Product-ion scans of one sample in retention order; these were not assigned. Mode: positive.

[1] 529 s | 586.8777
m/z|I(rel) %
228.076|9
268.008|6
286.086|19
287.043|5
314.095|6
329.018|4
332.078|100
333.087|19
524.352|5
570.296|18

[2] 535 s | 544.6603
m/z|I(rel) %
242.054|34
256.013|8
274.063|43
274.997|7
494.317|37
495.298|16
512.352|12
526.344|100
527.307|39
528.344|15

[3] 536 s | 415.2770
m/z|I(rel) %
119.074|100
120.087|13
127.032|9
133.033|20
277.070|11
295.040|44
312.100|11
370.150|21
397.170|20
398.290|13

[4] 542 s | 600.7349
m/z|I(rel) %
346.077|49
367.115|11
446.105|13
447.056|10
476.083|11
541.196|13
581.238|10
582.297|100
583.273|46
584.233|21

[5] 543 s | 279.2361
m/z|I(rel) %
121.058|28
135.060|24
149.097|44
161.135|28
221.093|28
241.147|38
243.218|33
245.010|35
259.138|100
260.168|26

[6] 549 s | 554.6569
m/z|I(rel) %
224.962|4
252.027|15
298.036|69
299.022|11
536.280|100
537.229|35
537.358|6
538.302|11

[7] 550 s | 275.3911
m/z|I(rel) %
243.032|100
244.015|12
255.189|6
257.076|25
258.044|4

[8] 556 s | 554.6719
m/z|I(rel) %
252.012|20
256.009|8
286.016|7
298.046|95
299.007|13
517.439|6
535.339|13
536.277|100
537.268|50
538.368|12

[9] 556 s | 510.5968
m/z|I(rel) %
240.053|43
241.020|6
492.301|100
493.283|35
494.278|7

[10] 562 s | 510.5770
m/z|I(rel) %
240.035|43
241.012|8
492.298|100
493.300|34
494.018|4
494.357|10

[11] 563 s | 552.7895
m/z|I(rel) %
252.019|28
298.050|100
298.986|14
399.302|16
439.280|7
499.358|11
517.366|46
518.396|11
535.418|35
536.294|17

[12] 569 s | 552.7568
m/z|I(rel) %
224.999|7
252.029|25
298.021|100
298.992|10
490.198|6
517.245|11
533.248|7
534.148|11
535.321|9
536.253|40

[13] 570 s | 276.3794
m/z|I(rel) %
149.060|9
163.071|8
189.132|9
207.130|17
217.183|12
241.152|22
243.006|100
244.006|21
257.082|18
259.145|37

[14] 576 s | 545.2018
m/z|I(rel) %
243.984|6
286.008|10
297.024|100
298.033|16
312.988|9
314.055|63
315.027|11
357.044|6
427.049|19
485.149|10

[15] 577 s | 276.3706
m/z|I(rel) %
147.127|12
175.138|9
207.114|13
217.171|12
239.115|9
241.092|21
243.017|100
244.051|11
257.097|44
259.147|24

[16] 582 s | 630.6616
m/z|I(rel) %
286.067|7
332.064|46
333.081|13
570.306|100
571.302|33
572.289|6
588.301|4

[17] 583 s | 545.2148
m/z|I(rel) %
225.003|11
243.996|5
286.061|8
297.034|100
298.042|13
312.995|11
314.004|46
315.034|12
357.040|9
383.122|5

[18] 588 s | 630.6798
m/z|I(rel) %
227.987|4
286.055|7
332.084|44
333.066|13
570.281|100
571.256|34
572.347|6
588.307|8
611.230|5

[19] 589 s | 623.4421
m/z|I(rel) %
369.147|44
423.176|100
424.172|21
441.139|18
477.213|37
495.221|43
551.171|70
552.185|17
569.192|63
570.261|12

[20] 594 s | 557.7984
m/z|I(rel) %
211.158|25
429.419|25
437.327|32
473.276|24
503.334|27
504.400|29
521.402|91
522.354|46
539.411|100
540.392|56

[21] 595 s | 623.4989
m/z|I(rel) %
333.093|16
335.135|18
423.133|14
477.278|10
551.163|15
569.204|11
604.228|63
605.287|100
606.276|44
607.244|8

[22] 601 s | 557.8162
m/z|I(rel) %
256.020|68
279.194|86
494.221|32
496.307|100
497.390|41
512.227|29
538.328|79
539.391|86
540.289|94
541.160|60

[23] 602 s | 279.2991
m/z|I(rel) %
135.076|17
149.143|26
153.076|15
163.155|17
167.115|19
173.146|13
177.121|17
219.174|26
243.179|100
261.179|81

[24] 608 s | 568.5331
m/z|I(rel) %
213.076|7
225.023|7
242.028|48
243.034|6
256.049|18
258.037|5
274.047|100
275.087|11
290.066|50
291.063|12

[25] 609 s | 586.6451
m/z|I(rel) %
281.006|27
332.072|34
526.386|61
527.367|26
551.270|100
552.275|28
567.175|40
568.284|24
569.257|60
570.350|39

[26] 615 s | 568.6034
m/z|I(rel) %
242.053|44
256.050|11
274.069|100
275.079|16
290.070|32
297.026|12
508.258|12
549.155|20
550.228|22
552.216|20

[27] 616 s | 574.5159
m/z|I(rel) %
210.005|9
214.032|10
224.985|11
242.038|60
256.055|17
274.029|100
275.107|16
555.273|11
556.285|21
557.330|10

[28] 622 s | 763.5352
m/z|I(rel) %
423.181|14
441.174|12
465.160|8
495.212|7
545.191|8
617.216|8
691.240|29
692.255|12
719.319|100
720.283|40

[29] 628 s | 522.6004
m/z|I(rel) %
184.038|100
185.060|7
504.320|70
505.330|15

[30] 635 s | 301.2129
m/z|I(rel) %
170.925|9
195.084|14
239.154|7
245.019|67
249.116|9
265.305|9
281.179|100
282.291|39
282.991|6
288.931|9

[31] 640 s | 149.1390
m/z|I(rel) %
105.178|100
130.923|20

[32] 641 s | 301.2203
m/z|I(rel) %
168.022|11
244.996|92
257.072|19
263.283|12
264.225|21
270.246|33
280.870|12
281.158|80
282.195|100
283.276|22

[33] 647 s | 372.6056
m/z|I(rel) %
116.094|48
268.230|13
282.322|12
283.220|100
284.174|15
300.253|77
353.182|43
354.389|67
354.986|18
355.365|9

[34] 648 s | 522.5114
m/z|I(rel) %
184.072|45
243.043|9
305.090|59
306.138|10
503.215|27
504.321|100
505.266|38
506.238|8
512.089|8
514.157|10

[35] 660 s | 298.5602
m/z|I(rel) %
165.178|4
183.072|44
184.146|17
197.022|7
209.147|5
233.240|4
243.122|11
253.112|8
279.197|100
280.167|19

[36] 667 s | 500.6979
m/z|I(rel) %
236.088|10
359.076|19
419.220|53
420.205|9
421.236|21
481.361|14
482.347|100
483.339|48
484.380|7
485.221|26

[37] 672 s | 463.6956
m/z|I(rel) %
199.078|12
255.098|14
337.141|100
338.130|14
377.196|14
385.251|27
444.276|20
445.282|13
446.202|13
447.168|17

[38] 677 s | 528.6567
m/z|I(rel) %
241.025|10
242.016|97
243.046|22
256.079|24
274.052|100
275.021|15
496.322|63
497.309|30
510.364|34
511.382|20

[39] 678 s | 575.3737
m/z|I(rel) %
455.306|100
456.293|18
471.335|4
495.347|22
496.333|5

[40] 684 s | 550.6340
m/z|I(rel) %
171.077|5
236.065|100
237.088|7
238.049|13
275.051|12
294.078|18
448.350|7
504.363|5

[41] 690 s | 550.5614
m/z|I(rel) %
236.054|100
275.039|41
506.349|25
515.319|25
519.189|23
531.343|32
532.110|34
533.203|46
533.390|26
542.280|41

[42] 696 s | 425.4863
m/z|I(rel) %
281.065|9
309.103|6
365.168|100
366.163|18
407.248|18
408.203|7

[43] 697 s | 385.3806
m/z|I(rel) %
267.224|37
324.302|90
328.205|28
342.221|28
349.305|38
365.228|77
366.228|100
367.117|99
367.244|41
367.865|29

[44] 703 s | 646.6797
m/z|I(rel) %
275.090|15
491.046|24
574.348|100
575.345|27
610.321|17
611.391|6
612.316|7
627.310|22
628.343|9
629.326|7

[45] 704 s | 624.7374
m/z|I(rel) %
297.025|100
298.033|28
299.027|16
578.223|10
591.130|27
592.145|13
605.139|12
606.269|78
607.238|47
608.308|51

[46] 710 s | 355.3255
m/z|I(rel) %
135.150|7
165.171|7
175.128|9
189.034|7
245.196|50
263.156|70
271.062|10
281.075|10
337.241|100
338.251|16

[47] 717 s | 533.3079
m/z|I(rel) %
369.201|17
405.070|8
433.137|100
434.148|44
435.171|8
447.173|21
448.172|30
477.220|26
478.277|8
489.207|14

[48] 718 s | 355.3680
m/z|I(rel) %
156.162|26
245.143|30
263.175|69
269.111|27
271.102|47
281.118|23
311.173|21
335.158|55
336.194|53
337.258|100

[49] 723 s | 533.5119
m/z|I(rel) %
369.140|13
433.113|100
434.132|39
447.219|16
489.238|13
514.204|15
515.300|12
516.321|13
517.183|14
531.310|13

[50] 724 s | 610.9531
m/z|I(rel) %
297.006|100
313.062|20
314.039|49
314.977|15
332.096|46
425.189|14
443.145|91
592.491|14
593.326|27
594.430|65

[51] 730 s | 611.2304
m/z|I(rel) %
297.009|29
313.078|36
314.074|37
315.047|20
332.134|46
443.135|35
591.403|15
592.436|41
593.370|100
594.422|51

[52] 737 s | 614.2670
m/z|I(rel) %
548.497|10
560.519|100
561.476|30
576.447|20
578.494|48
579.517|19
594.483|31
595.423|13
596.476|48
597.510|16

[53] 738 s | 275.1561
m/z|I(rel) %
243.008|100
243.963|12
257.021|13

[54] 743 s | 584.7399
m/z|I(rel) %
264.257|10
310.279|33
311.254|7
328.301|10
371.154|6
548.496|65
549.507|28
550.454|6
566.489|100
567.519|32

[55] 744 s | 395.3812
m/z|I(rel) %
251.111|21
267.140|21
269.148|37
293.227|31
311.221|77
336.307|41
375.293|25
376.233|30
377.267|100
378.226|28

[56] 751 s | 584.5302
m/z|I(rel) %
310.235|24
311.258|19
328.314|9
371.194|9
548.503|59
549.489|19
564.424|16
565.491|100
566.468|99
567.505|27

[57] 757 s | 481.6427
m/z|I(rel) %
355.195|100
356.223|21
453.331|26

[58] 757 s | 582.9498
m/z|I(rel) %
264.264|4
280.256|12
310.240|18
326.225|14
548.511|5
564.483|100
565.498|38
566.584|8

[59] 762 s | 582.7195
m/z|I(rel) %
264.317|5
280.182|5
310.247|14
326.249|14
546.528|8
547.238|5
548.484|9
564.485|100
565.498|29
566.503|15

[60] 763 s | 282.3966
m/z|I(rel) %
111.096|20
125.121|15
137.129|13
149.147|23
163.096|21
245.217|40
247.208|78
263.216|100
264.190|17
265.178|81

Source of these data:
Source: Fungi
Instrument: amaZon X
Study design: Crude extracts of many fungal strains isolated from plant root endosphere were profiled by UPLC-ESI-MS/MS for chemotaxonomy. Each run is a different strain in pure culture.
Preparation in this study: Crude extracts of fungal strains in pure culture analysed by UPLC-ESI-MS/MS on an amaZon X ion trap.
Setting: root endosphere isolate
Material: crude extract of pure fungal culture
Method: UPLC-ESI-MS/MS, amaZon X
Project: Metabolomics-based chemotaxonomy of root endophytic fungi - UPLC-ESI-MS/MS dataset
